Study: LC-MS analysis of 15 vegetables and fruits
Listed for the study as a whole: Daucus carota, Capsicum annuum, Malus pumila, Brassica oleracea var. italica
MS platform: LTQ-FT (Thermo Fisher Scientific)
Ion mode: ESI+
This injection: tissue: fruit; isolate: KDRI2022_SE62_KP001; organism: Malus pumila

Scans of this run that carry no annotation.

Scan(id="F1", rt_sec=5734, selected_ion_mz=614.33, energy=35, peaks=[(225.22,13),(267.12,10),(282.82,20),(307.46,38),(325.10,14),(327.37,13),(329.15,10),(331.12,12),(334.40,15),(344.98,11),(352.35,28),(414.98,13),(461.16,10),(484.48,15),(497.88,12),(509.44,12),(516.80,13),(547.36,19),(555.03,18),(561.29,12),(569.74,16),(572.15,86),(572.83,10),(579.21,11),(586.67,14),(595.49,46),(596.35,59),(597.31,100)])

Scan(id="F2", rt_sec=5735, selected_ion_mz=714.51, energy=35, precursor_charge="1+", peaks=[(573.49,100),(695.31,3),(696.35,3)])

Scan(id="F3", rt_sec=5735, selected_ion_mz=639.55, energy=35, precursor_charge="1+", peaks=[(333.38,10),(335.56,12),(369.35,21),(370.45,17),(371.23,25),(372.17,33),(387.30,28),(388.32,44),(389.34,100),(390.23,85),(405.79,8),(406.97,42),(408.05,22),(451.38,8),(453.31,13),(456.54,9),(490.37,11),(506.16,12),(566.19,8),(591.44,19),(594.45,35),(598.95,19),(604.74,25),(611.58,26),(612.41,18),(621.52,90),(622.56,94),(623.42,28)])

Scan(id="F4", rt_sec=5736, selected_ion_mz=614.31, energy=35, peaks=[(270.05,10),(293.97,13),(305.20,15),(333.31,8),(334.28,15),(347.31,12),(352.23,19),(365.52,10),(397.37,10),(413.96,19),(415.25,11),(468.25,14),(483.09,8),(517.56,11),(529.20,16),(531.17,9),(551.25,13),(555.37,8),(567.45,23),(568.46,16),(569.47,9),(572.39,50),(576.56,15),(578.30,33),(581.07,13),(595.32,33),(596.42,100),(597.51,63)])

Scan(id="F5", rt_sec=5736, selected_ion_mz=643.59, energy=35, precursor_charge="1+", peaks=[(251.13,18),(273.06,24),(304.24,24),(325.13,18),(335.38,92),(336.57,28),(339.01,21),(355.32,17),(397.26,26),(403.01,15),(409.32,24),(411.19,20),(469.07,19),(503.44,30),(523.24,24),(549.34,18),(555.29,20),(561.13,15),(583.67,26),(594.06,21),(597.21,23),(598.67,28),(599.65,27),(607.60,42),(624.96,32),(625.57,100),(626.39,33),(643.71,15)])

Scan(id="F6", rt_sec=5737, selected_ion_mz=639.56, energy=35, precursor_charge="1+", peaks=[(204.90,7),(209.96,4),(236.98,5),(283.43,5),(285.29,4),(291.23,4),(311.30,8),(312.14,6),(319.08,4),(351.31,4),(369.48,8),(371.28,22),(373.34,6),(387.20,31),(388.47,9),(389.27,73),(404.88,4),(406.95,54),(509.27,7),(551.32,13),(565.35,7),(579.17,15),(593.47,7),(603.29,5),(605.36,5),(611.56,23),(621.41,100),(622.42,26)])

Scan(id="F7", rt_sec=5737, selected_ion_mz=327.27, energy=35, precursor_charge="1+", peaks=[(128.90,3),(129.86,3),(143.94,2),(213.06,3),(214.10,5),(227.10,3),(228.09,4),(249.22,2),(250.27,9),(282.26,9),(292.29,3),(300.19,3),(310.18,100)])

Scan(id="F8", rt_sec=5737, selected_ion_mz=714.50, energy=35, peaks=[(573.49,100),(695.68,6),(696.52,4),(697.44,4)])

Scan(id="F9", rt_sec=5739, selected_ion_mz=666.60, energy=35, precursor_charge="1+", peaks=[(263.12,7),(321.43,8),(325.41,6),(353.09,6),(354.88,7),(387.40,6),(405.49,6),(433.32,6),(439.38,12),(449.33,6),(457.53,7),(481.36,8),(483.48,15),(505.59,7),(510.02,10),(510.76,7),(512.71,9),(519.32,7),(531.51,7),(572.19,6),(579.64,7),(593.49,9),(605.62,6),(607.36,19),(621.35,9),(632.53,7),(649.52,100),(650.78,16)])

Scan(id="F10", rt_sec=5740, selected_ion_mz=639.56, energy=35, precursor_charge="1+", peaks=[(205.04,13),(265.22,13),(285.34,9),(333.29,23),(341.31,9),(369.36,15),(371.22,40),(372.31,14),(387.40,26),(388.28,39),(389.24,95),(390.22,24),(406.30,14),(407.22,45),(408.12,11),(550.15,11),(555.47,9),(573.07,11),(581.48,11),(582.66,20),(590.78,12),(604.42,14),(605.35,10),(611.73,22),(612.56,18),(621.60,62),(622.58,100),(623.49,46)])

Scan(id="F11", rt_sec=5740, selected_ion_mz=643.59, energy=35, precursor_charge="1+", peaks=[(197.16,9),(260.33,8),(281.36,13),(307.40,11),(324.63,12),(335.42,55),(336.57,41),(345.13,15),(361.65,9),(381.08,8),(407.13,9),(417.42,10),(419.14,15),(431.12,9),(442.41,8),(472.05,10),(557.54,9),(570.78,11),(583.78,21),(585.10,15),(586.56,20),(591.36,10),(598.07,12),(603.04,11),(608.32,37),(609.70,22),(626.29,100),(627.22,15)])

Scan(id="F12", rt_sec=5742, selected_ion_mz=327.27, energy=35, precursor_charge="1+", peaks=[(129.05,4),(129.99,2),(142.98,2),(144.00,3),(156.03,2),(214.14,5),(227.18,3),(228.13,5),(249.34,3),(250.18,5),(282.27,5),(292.27,5),(309.36,9),(310.25,100)])

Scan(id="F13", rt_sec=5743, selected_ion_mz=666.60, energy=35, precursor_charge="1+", peaks=[(205.08,10),(286.48,12),(311.22,28),(323.13,9),(325.11,11),(395.62,10),(403.38,12),(423.45,9),(429.08,11),(435.07,19),(439.39,12),(441.27,19),(447.68,9),(459.40,14),(473.50,15),(503.97,9),(511.93,15),(524.84,12),(537.39,11),(547.37,14),(571.43,12),(579.41,11),(607.49,19),(609.27,15),(621.43,22),(632.07,11),(633.68,10),(649.57,100)])

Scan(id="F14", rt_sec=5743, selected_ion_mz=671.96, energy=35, peaks=[(265.16,6),(307.12,5),(341.14,5),(349.47,6),(373.16,9),(411.22,5),(417.49,5),(419.27,11),(439.29,5),(449.57,10),(463.49,7),(470.60,6),(477.29,4),(481.43,6),(540.84,5),(567.16,7),(567.86,5),(583.33,7),(591.73,5),(597.13,6),(611.65,5),(613.64,8),(617.62,5),(625.34,6),(627.56,9),(653.42,100),(654.38,15),(655.39,14)])

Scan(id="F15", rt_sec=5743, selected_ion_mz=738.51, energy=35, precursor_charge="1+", peaks=[(597.82,10),(598.56,83),(599.52,100),(721.58,3),(722.97,2)])

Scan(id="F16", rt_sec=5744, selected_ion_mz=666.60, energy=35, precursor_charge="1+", peaks=[(301.19,7),(311.45,19),(331.20,7),(333.21,8),(338.33,10),(341.32,10),(370.60,9),(375.04,12),(379.40,6),(400.33,8),(401.55,6),(416.95,8),(431.24,8),(440.46,11),(444.31,7),(457.93,12),(499.44,8),(524.53,6),(546.87,8),(565.82,7),(601.48,10),(610.24,7),(619.37,17),(623.43,15),(624.41,9),(632.84,18),(650.50,100),(651.59,10)])

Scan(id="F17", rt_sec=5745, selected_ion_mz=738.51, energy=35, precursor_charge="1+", peaks=[(597.48,100)])

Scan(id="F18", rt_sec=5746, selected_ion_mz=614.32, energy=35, peaks=[(237.13,9),(238.02,10),(255.15,9),(305.26,8),(307.30,25),(309.27,11),(334.01,25),(337.33,8),(352.33,34),(359.14,21),(409.04,12),(410.42,9),(415.37,24),(429.30,20),(447.54,12),(483.26,15),(550.24,9),(551.25,10),(553.46,10),(565.26,18),(567.92,15),(568.53,11),(572.21,40),(573.20,15),(578.21,21),(595.58,100),(596.64,62),(597.33,49)])

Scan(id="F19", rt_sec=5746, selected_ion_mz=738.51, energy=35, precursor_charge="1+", peaks=[(597.47,100),(598.57,40)])

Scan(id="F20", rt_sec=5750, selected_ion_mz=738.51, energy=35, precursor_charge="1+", peaks=[(597.51,100)])

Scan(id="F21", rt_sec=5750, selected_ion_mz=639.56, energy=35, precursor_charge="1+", peaks=[(233.11,7),(234.03,6),(251.28,7),(333.50,14),(335.52,6),(369.41,16),(371.19,29),(372.36,9),(381.27,7),(387.28,16),(388.30,12),(389.39,56),(390.38,48),(406.97,47),(408.25,32),(430.03,7),(509.52,6),(552.34,15),(564.35,7),(566.29,9),(573.60,9),(603.91,7),(605.31,7),(611.40,19),(612.50,18),(621.44,46),(622.52,100),(623.59,21)])

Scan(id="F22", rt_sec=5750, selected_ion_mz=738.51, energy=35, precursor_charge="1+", peaks=[(597.51,100),(598.57,40),(720.61,3)])

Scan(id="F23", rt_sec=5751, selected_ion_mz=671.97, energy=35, peaks=[(237.23,5),(255.02,5),(265.25,16),(295.29,11),(305.21,5),(307.13,8),(330.22,5),(338.18,7),(366.62,7),(410.29,7),(417.17,9),(427.32,6),(439.22,10),(465.35,7),(483.30,6),(509.49,8),(535.83,6),(541.80,6),(542.65,5),(567.47,14),(597.44,10),(608.00,5),(613.57,18),(627.69,12),(635.48,6),(653.43,100),(654.38,28),(656.15,9)])

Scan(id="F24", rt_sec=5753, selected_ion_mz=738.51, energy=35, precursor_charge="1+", peaks=[(597.49,100)])

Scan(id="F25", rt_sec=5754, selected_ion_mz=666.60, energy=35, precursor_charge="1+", peaks=[(223.12,15),(307.28,12),(311.32,12),(319.15,13),(375.37,12),(389.67,11),(399.27,11),(429.11,31),(439.47,15),(491.29,14),(499.42,18),(503.51,18),(507.72,21),(521.43,11),(525.30,19),(565.69,13),(579.29,25),(593.28,16),(607.35,41),(611.43,27),(619.07,11),(621.11,12),(623.65,18),(631.29,19),(639.47,17),(648.68,22),(649.63,100),(650.69,11)])

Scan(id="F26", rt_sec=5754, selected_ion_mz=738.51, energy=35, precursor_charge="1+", peaks=[(597.48,100),(598.49,45)])

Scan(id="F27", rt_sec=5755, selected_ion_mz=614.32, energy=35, peaks=[(218.78,12),(296.44,10),(307.39,34),(346.26,10),(352.24,25),(383.23,10),(389.14,10),(415.20,10),(469.48,11),(496.58,10),(508.59,10),(511.33,14),(516.35,12),(524.38,14),(529.43,16),(533.16,15),(547.50,18),(551.23,11),(552.19,14),(563.73,22),(567.32,17),(568.04,21),(572.25,69),(573.04,24),(578.54,26),(595.44,43),(596.46,45),(597.33,100)])

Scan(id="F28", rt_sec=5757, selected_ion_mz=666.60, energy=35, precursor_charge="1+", peaks=[(311.31,37),(339.40,23),(345.01,29),(392.34,22),(419.00,29),(451.02,22),(481.88,49),(550.71,30),(553.39,24),(569.03,23),(578.46,31),(584.25,28),(592.35,46),(596.64,25),(603.73,22),(612.61,22),(617.34,34),(619.69,70),(620.44,57),(621.40,38),(624.26,23),(629.87,31),(631.43,26),(647.98,76),(648.65,94),(649.53,100),(650.93,21),(657.59,41)])

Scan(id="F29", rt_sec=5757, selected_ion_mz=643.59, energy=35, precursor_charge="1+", peaks=[(221.14,18),(281.25,15),(283.23,20),(308.32,17),(311.30,16),(335.28,51),(336.43,44),(337.21,16),(341.29,17),(353.38,14),(365.27,20),(370.96,27),(410.29,16),(456.63,18),(462.36,27),(483.27,34),(508.44,17),(551.11,21),(555.51,16),(557.74,19),(569.21,23),(583.09,32),(583.80,14),(601.94,20),(613.48,20),(615.98,16),(625.16,75),(625.84,100)])

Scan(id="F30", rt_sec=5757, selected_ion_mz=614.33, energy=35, peaks=[(208.05,7),(253.06,7),(275.19,8),(307.34,29),(319.52,9),(337.24,10),(352.42,17),(353.23,8),(419.39,8),(439.36,9),(484.51,10),(511.60,9),(513.35,9),(514.54,8),(539.53,9),(546.57,10),(552.19,8),(554.53,8),(555.40,7),(568.59,9),(569.45,12),(572.38,52),(573.26,7),(579.05,10),(582.26,14),(595.74,22),(596.51,100),(597.44,41)])

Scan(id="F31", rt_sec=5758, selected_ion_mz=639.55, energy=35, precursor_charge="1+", peaks=[(197.15,4),(205.08,6),(220.93,5),(223.26,4),(235.24,4),(311.26,7),(336.90,4),(359.34,6),(367.36,4),(369.36,14),(371.26,20),(387.09,23),(388.21,6),(389.37,78),(405.31,7),(406.85,51),(415.36,4),(477.53,5),(493.42,5),(509.40,4),(563.19,4),(579.46,8),(581.37,4),(603.34,7),(607.71,4),(611.51,25),(621.41,100),(622.50,5)])

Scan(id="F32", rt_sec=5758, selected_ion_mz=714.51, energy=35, peaks=[(419.10,2),(573.51,100),(648.69,2),(695.55,4),(696.46,7),(697.36,4),(698.48,2)])

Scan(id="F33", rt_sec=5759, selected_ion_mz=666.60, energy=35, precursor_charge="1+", peaks=[(225.17,7),(313.24,7),(324.31,7),(325.33,6),(340.67,8),(352.03,6),(386.71,13),(436.37,7),(460.77,12),(484.53,24),(520.49,8),(545.47,9),(558.05,6),(559.73,14),(564.23,8),(585.50,9),(586.70,8),(590.41,9),(604.28,6),(605.72,8),(610.51,10),(617.18,7),(619.94,13),(621.31,7),(631.28,8),(635.39,10),(648.46,100),(649.44,38)])

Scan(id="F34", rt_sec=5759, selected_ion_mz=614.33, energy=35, peaks=[(224.85,21),(227.27,27),(253.06,19),(270.80,18),(276.35,27),(306.95,52),(333.76,41),(352.11,24),(485.70,23),(516.88,18),(529.29,26),(530.89,20),(535.95,17),(547.15,33),(550.57,40),(553.57,17),(554.71,27),(568.38,54),(572.12,40),(572.99,21),(576.99,18),(579.26,32),(582.46,50),(586.17,44),(586.99,18),(595.86,91),(596.88,100),(597.63,44)])

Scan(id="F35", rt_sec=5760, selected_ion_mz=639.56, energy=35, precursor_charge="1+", peaks=[(204.88,4),(311.34,8),(321.52,6),(345.07,4),(357.14,5),(358.99,5),(369.46,9),(371.25,26),(373.31,10),(377.32,6),(387.24,24),(389.15,89),(405.49,5),(406.77,34),(425.29,4),(509.16,9),(519.10,4),(551.44,4),(553.68,4),(563.42,4),(565.31,8),(579.56,5),(593.48,7),(603.21,7),(611.56,19),(621.40,100),(622.34,13),(639.23,4)])

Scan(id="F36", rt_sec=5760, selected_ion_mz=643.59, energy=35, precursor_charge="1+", peaks=[(308.40,17),(327.00,11),(335.54,100),(336.66,34),(347.29,12),(371.16,30),(395.61,11),(397.66,19),(423.47,10),(425.37,12),(445.15,12),(455.48,16),(475.60,11),(491.48,13),(496.99,10),(512.39,15),(558.31,13),(565.34,19),(582.96,15),(583.87,14),(588.84,12),(597.31,17),(607.54,10),(608.29,10),(611.01,10),(625.06,51),(625.74,70),(626.47,10)])

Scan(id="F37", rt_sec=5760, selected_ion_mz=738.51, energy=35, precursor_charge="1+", peaks=[(597.49,100),(598.57,55)])

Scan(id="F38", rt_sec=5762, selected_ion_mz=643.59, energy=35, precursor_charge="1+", peaks=[(321.13,11),(325.29,15),(335.48,100),(336.67,30),(363.16,10),(370.70,10),(379.13,15),(393.69,11),(433.37,9),(438.48,10),(446.09,19),(457.51,9),(483.75,10),(487.00,18),(487.86,11),(509.41,14),(529.05,10),(555.32,13),(565.17,10),(576.45,14),(581.41,11),(597.38,24),(599.50,21),(607.53,14),(611.53,11),(624.89,42),(625.75,35),(643.66,15)])

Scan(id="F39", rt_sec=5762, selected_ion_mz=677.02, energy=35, peaks=[(253.20,9),(271.02,16),(301.21,13),(349.20,11),(369.45,9),(377.27,13),(395.24,11),(397.32,9),(413.41,9),(427.28,11),(447.36,12),(475.19,10),(517.43,11),(533.48,10),(537.55,11),(545.47,13),(547.21,17),(561.40,9),(575.54,16),(614.64,11),(616.40,24),(618.65,27),(619.58,17),(626.63,9),(632.43,11),(658.48,100),(659.41,60),(667.21,12)])

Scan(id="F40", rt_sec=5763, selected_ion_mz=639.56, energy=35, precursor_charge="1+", peaks=[(204.83,7),(218.73,5),(319.21,5),(351.18,8),(367.44,5),(369.32,8),(371.35,22),(377.06,6),(383.17,6),(387.27,24),(389.30,79),(391.14,5),(406.83,67),(425.27,6),(451.40,5),(457.42,6),(467.31,6),(519.52,5),(563.84,5),(566.80,6),(579.49,6),(593.55,10),(603.34,14),(604.44,7),(611.63,35),(620.83,10),(621.46,100),(622.18,7)])

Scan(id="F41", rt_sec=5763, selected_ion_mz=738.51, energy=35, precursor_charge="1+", peaks=[(597.51,100),(598.52,40)])

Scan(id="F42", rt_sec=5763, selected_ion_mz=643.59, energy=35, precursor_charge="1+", peaks=[(205.19,8),(236.84,20),(308.63,13),(309.31,16),(335.10,19),(336.45,24),(337.57,10),(370.92,7),(371.70,18),(381.47,10),(395.25,8),(397.22,11),(407.79,11),(430.18,11),(451.18,9),(459.21,100),(466.40,14),(501.16,10),(519.40,12),(563.40,8),(598.79,23),(599.54,8),(602.88,12),(606.47,21),(608.16,14),(609.01,9),(626.39,94),(627.37,29)])

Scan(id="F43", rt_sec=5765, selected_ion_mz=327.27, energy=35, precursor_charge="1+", peaks=[(110.92,3),(128.99,3),(129.88,2),(142.99,3),(198.81,2),(213.12,3),(214.15,6),(228.13,7),(231.87,2),(249.29,3),(250.28,7),(282.33,8),(292.39,3),(296.91,2),(309.01,3),(310.21,100)])

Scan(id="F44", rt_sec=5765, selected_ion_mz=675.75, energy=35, peaks=[(273.19,15),(317.51,12),(371.18,11),(389.30,11),(401.28,8),(417.27,9),(425.30,9),(470.45,11),(486.17,9),(487.41,11),(491.81,26),(497.58,10),(515.10,14),(519.26,9),(529.45,13),(545.26,18),(566.11,9),(572.93,12),(603.48,13),(608.82,9),(615.26,16),(625.51,9),(628.88,10),(631.61,11),(633.99,22),(640.18,19),(641.55,9),(657.60,100)])

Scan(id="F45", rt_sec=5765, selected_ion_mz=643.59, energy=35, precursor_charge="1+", peaks=[(335.43,12),(336.40,12),(357.05,8),(364.17,9),(371.02,19),(374.75,7),(375.50,7),(409.30,11),(415.38,12),(421.30,14),(439.12,16),(459.32,100),(503.53,13),(514.08,13),(528.65,7),(533.30,8),(541.89,15),(543.85,10),(545.09,7),(570.29,7),(571.44,8),(581.32,9),(587.32,24),(600.22,12),(608.79,28),(613.28,10),(626.40,83),(627.16,46)])

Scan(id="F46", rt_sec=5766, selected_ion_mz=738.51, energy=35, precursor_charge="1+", peaks=[(597.47,100),(598.53,55),(721.16,3)])

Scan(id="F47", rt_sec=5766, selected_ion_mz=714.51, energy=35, peaks=[(573.48,100),(627.01,2),(667.89,3),(695.70,4),(696.68,6),(697.68,2)])

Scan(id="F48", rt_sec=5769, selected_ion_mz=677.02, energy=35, peaks=[(254.88,14),(267.21,26),(283.33,12),(295.22,24),(307.35,13),(339.10,18),(382.52,13),(389.21,20),(391.44,20),(411.31,24),(456.13,14),(461.11,13),(467.39,16),(471.59,12),(500.11,13),(532.27,12),(544.42,13),(588.56,12),(589.68,25),(621.20,13),(623.09,14),(625.82,12),(631.45,16),(640.77,69),(641.50,15),(644.60,22),(658.59,100),(659.58,46)])

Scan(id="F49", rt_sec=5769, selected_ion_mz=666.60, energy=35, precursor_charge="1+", peaks=[(279.34,16),(321.29,11),(345.32,15),(399.19,13),(439.34,10),(449.43,10),(461.13,13),(469.35,10),(477.19,13),(483.49,10),(493.39,9),(535.39,19),(536.97,20),(537.60,14),(565.48,16),(572.29,17),(579.41,14),(593.39,16),(607.37,14),(621.26,26),(623.98,10),(626.11,10),(631.40,14),(635.36,18),(639.47,9),(648.68,19),(649.48,100),(650.30,22)])

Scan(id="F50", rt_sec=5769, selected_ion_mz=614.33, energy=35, peaks=[(198.16,8),(307.40,14),(323.39,7),(341.27,13),(352.39,9),(389.41,8),(391.04,8),(415.20,7),(453.24,7),(503.67,14),(512.00,9),(515.81,9),(526.77,7),(542.45,12),(553.97,11),(555.14,18),(561.11,14),(564.82,18),(565.45,7),(569.61,9),(572.55,12),(573.19,10),(574.64,12),(578.35,16),(579.66,9),(595.33,26),(596.24,24),(597.44,100)])

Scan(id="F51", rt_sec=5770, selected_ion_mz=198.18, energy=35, peaks=[(66.91,18),(68.95,54),(70.89,9),(71.97,17),(78.95,24),(80.92,45),(82.89,79),(84.94,7),(85.95,14),(93.00,33),(94.99,47),(96.99,100),(99.98,29),(106.99,57),(109.95,9),(111.01,33),(114.00,30),(121.00,51),(124.04,11),(125.00,19),(128.06,25),(135.05,8),(138.02,10),(142.11,7),(156.18,12),(163.04,14),(180.08,26),(181.15,7)])
